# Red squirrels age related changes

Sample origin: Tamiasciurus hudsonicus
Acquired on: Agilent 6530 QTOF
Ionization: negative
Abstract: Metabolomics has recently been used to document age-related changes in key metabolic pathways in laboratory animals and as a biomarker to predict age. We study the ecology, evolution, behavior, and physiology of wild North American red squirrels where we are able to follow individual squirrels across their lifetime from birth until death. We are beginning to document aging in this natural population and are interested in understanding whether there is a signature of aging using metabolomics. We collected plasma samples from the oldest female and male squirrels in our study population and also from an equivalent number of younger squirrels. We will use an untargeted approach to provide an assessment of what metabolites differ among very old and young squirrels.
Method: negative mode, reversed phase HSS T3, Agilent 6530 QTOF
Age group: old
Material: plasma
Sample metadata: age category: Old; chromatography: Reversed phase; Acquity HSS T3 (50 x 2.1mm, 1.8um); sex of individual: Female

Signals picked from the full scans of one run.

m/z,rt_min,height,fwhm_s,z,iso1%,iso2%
614.331,14.39,7.0e3,8,1,31,10
509.238,14.39,2.1e3,6,1,35,-
265.851,14.39,1.8e3,43,-,-,-
207.931,14.39,1.5e3,98,-,-,-
252.073,14.42,2.7e3,23,-,-,-
604.301,14.42,1.5e3,7,-,-,-
393.191,14.43,2.3e3,6,-,-,-
293.106,14.46,3.3e3,63,1,29,-
514.284,14.48,3.8e3,7,-,-,-
173.118,14.48,3.2e3,6,1,20,-
538.295,14.48,2.4e3,9,1,40,-
667.331,14.49,2.4e3,19,1,44,-
515.286,14.50,3.0e3,5,1,31,-
293.607,14.55,1.5e3,24,-,-,-
511.255,14.57,3.2e3,5,1,29,17
377.197,14.60,2.3e3,5,1,31,-
347.186,14.61,2.8e3,6,1,22,-
465.180,14.63,2.1e3,5,1,24,-
614.331,14.63,6.3e3,7,-,-,-
213.113,14.65,1.8e3,5,-,-,-
667.333,14.67,3.5e3,5,1,41,-
413.185,14.67,2.8e3,6,-,-,-
519.186,14.69,2.2e3,5,-,-,-
255.822,14.70,3.8e3,305,-,-,-
180.102,14.72,1.9e3,5,-,-,-
227.128,14.73,2.9e3,5,-,-,-
506.252,14.76,2.1e3,6,-,-,-
242.947,14.76,1.6e3,22,-,-,-
413.191,14.78,2.3e3,7,-,-,-
427.180,14.78,2.2e3,4,-,-,-
387.201,14.79,1.5e3,6,-,-,-
221.082,14.81,7.6e3,5,1,15,-
682.318,14.82,4.1e3,8,1,39,19
606.300,14.82,2.9e3,8,1,33,-
604.302,14.83,8.0e3,8,-,-,-
672.291,14.83,1.7e3,8,1,30,41
349.201,14.83,2.4e3,5,1,21,-
662.276,14.84,3.5e3,5,1,40,22
267.848,14.84,1.6e3,71,-,-,-
605.305,14.85,2.4e3,8,-,-,-
185.118,14.86,2.1e3,6,-,-,-
525.237,14.87,1.8e3,5,-,-,-
247.082,14.88,1.4e3,3,-,-,-
612.314,14.89,3.7e3,8,1,34,-
653.353,14.89,3.2e3,5,1,50,15
265.852,14.90,1.8e3,98,-,-,-
526.277,14.91,3.9e3,8,1,37,-
242.947,14.93,1.5e3,19,-,-,-
507.229,14.94,1.5e3,6,1,41,-
507.224,14.95,2.2e3,5,1,28,-
219.847,14.95,2.2e3,108,-,-,-
413.178,14.95,2.0e3,8,-,-,-
248.961,14.95,1.4e3,53,-,-,-
233.094,14.97,1.9e3,14,-,-,-
199.097,14.98,8.9e3,5,1,12,-
467.193,14.98,7.0e3,5,1,27,-
594.303,14.98,2.6e3,6,1,31,-
171.102,15.00,1.6e3,9,-,-,-
604.302,15.07,6.9e3,9,1,30,39
345.157,15.07,2.2e3,7,-,-,-
672.291,15.07,1.6e3,10,1,36,-
183.102,15.09,2.6e3,8,-,-,-
237.111,15.09,2.2e3,5,-,-,-
153.092,15.11,4.3e3,9,1,14,-
417.204,15.11,2.0e3,6,1,28,53
427.218,15.12,4.0e3,4,1,31,-
226.145,15.13,1.8e3,5,-,-,-
513.268,15.13,2.2e3,7,-,-,-
267.159,15.13,1.5e3,6,-,-,-
415.210,15.15,1.6e3,12,1,30,-
526.278,15.17,3.6e3,8,-,-,-
251.097,15.18,5.9e3,14,-,-,-
351.217,15.18,1.7e3,6,1,30,-
433.204,15.18,2.0e3,9,-,-,-
612.316,15.20,4.8e3,6,1,36,-
345.170,15.22,7.3e3,5,1,22,-
229.144,15.22,4.3e3,6,1,13,-
413.172,15.22,1.6e3,4,-,-,-
359.185,15.23,2.2e3,8,1,29,-
221.118,15.28,6.3e3,5,1,17,-
187.133,15.28,1.5e3,5,-,-,-
185.118,15.28,2.1e3,6,1,21,-
193.093,15.31,2.8e3,5,-,-,-
441.188,15.31,1.6e3,5,-,-,-
195.102,15.32,3.0e3,5,-,-,-
247.083,15.32,1.6e3,21,-,-,-
242.948,15.33,1.5e3,12,-,-,-
428.227,15.33,1.5e3,11,-,-,-
494.217,15.36,2.0e3,6,-,-,-
329.161,15.37,6.8e3,5,1,18,-
594.305,15.38,2.2e3,5,1,36,17
475.252,15.41,1.7e3,8,-,-,-
227.071,15.41,1.6e3,6,-,-,-
207.102,15.44,3.7e3,6,-,-,-
199.133,15.44,2.4e3,7,1,16,-
409.219,15.44,2.1e3,6,1,37,-
510.253,15.46,3.1e3,8,-,-,-
427.224,15.46,2.9e3,6,-,-,-
473.274,15.46,1.8e3,5,-,-,-
399.195,15.46,1.8e3,6,1,22,44
